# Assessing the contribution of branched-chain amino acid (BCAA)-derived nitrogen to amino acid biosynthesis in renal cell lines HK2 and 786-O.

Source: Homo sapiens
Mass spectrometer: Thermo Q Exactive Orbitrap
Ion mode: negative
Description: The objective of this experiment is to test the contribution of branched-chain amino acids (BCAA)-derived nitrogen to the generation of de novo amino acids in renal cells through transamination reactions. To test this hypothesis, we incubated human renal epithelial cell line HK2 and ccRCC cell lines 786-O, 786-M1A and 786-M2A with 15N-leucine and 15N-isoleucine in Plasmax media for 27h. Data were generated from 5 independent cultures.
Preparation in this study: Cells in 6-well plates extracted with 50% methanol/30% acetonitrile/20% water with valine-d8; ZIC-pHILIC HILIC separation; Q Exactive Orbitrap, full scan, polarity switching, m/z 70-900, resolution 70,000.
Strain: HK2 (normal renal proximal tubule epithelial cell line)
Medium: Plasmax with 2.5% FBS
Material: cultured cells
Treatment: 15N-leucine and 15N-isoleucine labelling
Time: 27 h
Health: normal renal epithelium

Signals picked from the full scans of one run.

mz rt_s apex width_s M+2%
644.020 699 5.8e4 14 -
247.967 699 5.5e4 6 -
288.005 700 6.3e5 9 -
120.980 700 4.8e5 11 -
265.985 700 2.0e5 13 -
172.024 700 1.9e5 18 -
171.066 700 1.6e5 55 -
632.099 700 1.4e5 8 -
654.081 700 1.4e5 9 -
111.008 700 1.2e5 9 -
130.062 700 1.2e5 10 -
250.020 700 8.4e4 9 -
265.147 700 8.3e4 15 -
154.965 700 7.0e4 9 -
326.941 700 6.9e4 6 -
244.118 700 6.8e4 18 -
383.993 700 6.5e4 5 -
152.986 700 5.7e4 9 -
95.976 700 5.7e4 13 -
189.040 700 5.6e4 9 -
443.045 702 3.8e5 10 -
211.025 702 2.0e5 13 -
465.027 702 1.7e5 9 -
365.982 702 1.3e5 8 -
676.063 702 1.2e5 9 -
351.968 702 9.9e4 11 -
102.970 702 9.8e4 10 -
698.044 702 9.7e4 9 -
126.905 702 7.8e4 58 -
289.994 702 6.0e4 7 -
309.100 702 5.9e4 8 -
113.060 702 5.9e4 21 -
613.138 703 6.6e5 14 10
84.009 703 6.5e5 34 -
129.092 703 4.8e5 31 -
272.002 703 2.8e5 16 -
254.881 703 2.5e5 20 -
273.037 703 1.2e5 10 -
234.061 703 1.1e5 7 -
234.074 703 8.0e4 5 -
191.055 703 7.2e4 19 -
287.967 703 6.5e4 14 -
227.128 703 5.6e4 15 -
305.994 703 5.5e4 5 -
233.077 704 4.3e5 9 -
260.088 704 3.3e5 8 -
229.011 704 3.2e5 13 -
252.883 704 2.5e5 18 -
411.089 704 2.5e5 8 -
140.071 704 1.4e5 14 -
487.009 704 1.3e5 13 -
189.076 704 9.3e4 20 -
245.102 704 8.5e4 13 -
320.010 704 6.9e4 6 -
215.092 704 6.3e4 6 -
508.990 704 6.1e4 14 -
187.060 704 5.8e4 21 -
143.915 705 1.3e5 20 -
332.858 705 9.3e4 15 -
148.991 705 8.8e4 8 -
253.992 705 7.7e4 15 -
116.959 705 7.5e4 55 -
330.860 705 7.3e4 18 -
156.066 705 7.2e4 11 -
239.022 705 7.2e4 11 -
235.953 707 6.5e5 13 -
80.917 707 2.2e5 21 -
196.902 707 1.9e5 24 -
293.984 707 1.5e5 18 -
104.035 707 1.4e5 10 -
208.934 707 1.3e5 11 -
116.035 707 9.8e4 55 -
221.011 707 9.2e4 5 -
359.956 707 7.4e4 11 -
172.949 707 7.2e4 8 -
210.931 707 7.0e4 10 -
343.062 707 6.0e4 5 -
94.977 707 5.7e4 25 -
313.930 708 3.8e5 13 -
273.882 708 1.9e5 15 -
154.062 708 1.7e5 9 -
215.032 708 1.3e5 10 -
219.061 708 8.0e4 11 -
137.035 708 5.8e4 53 -
122.024 708 5.6e4 15 -
236.952 708 5.6e4 13 -
272.882 709 8.3e5 20 -
195.905 709 7.0e5 26 -
174.954 709 6.0e5 10 -
233.923 709 2.4e5 10 -
192.911 709 2.2e5 24 -
310.901 709 2.2e5 10 -
117.928 709 2.1e5 14 -
155.946 709 1.9e5 10 -
234.921 709 1.8e5 10 -
350.860 709 1.2e5 18 -
149.096 709 1.2e5 91 -
154.036 709 7.5e4 13 -
314.930 709 7.5e4 9 -
399.948 709 6.5e4 10 -
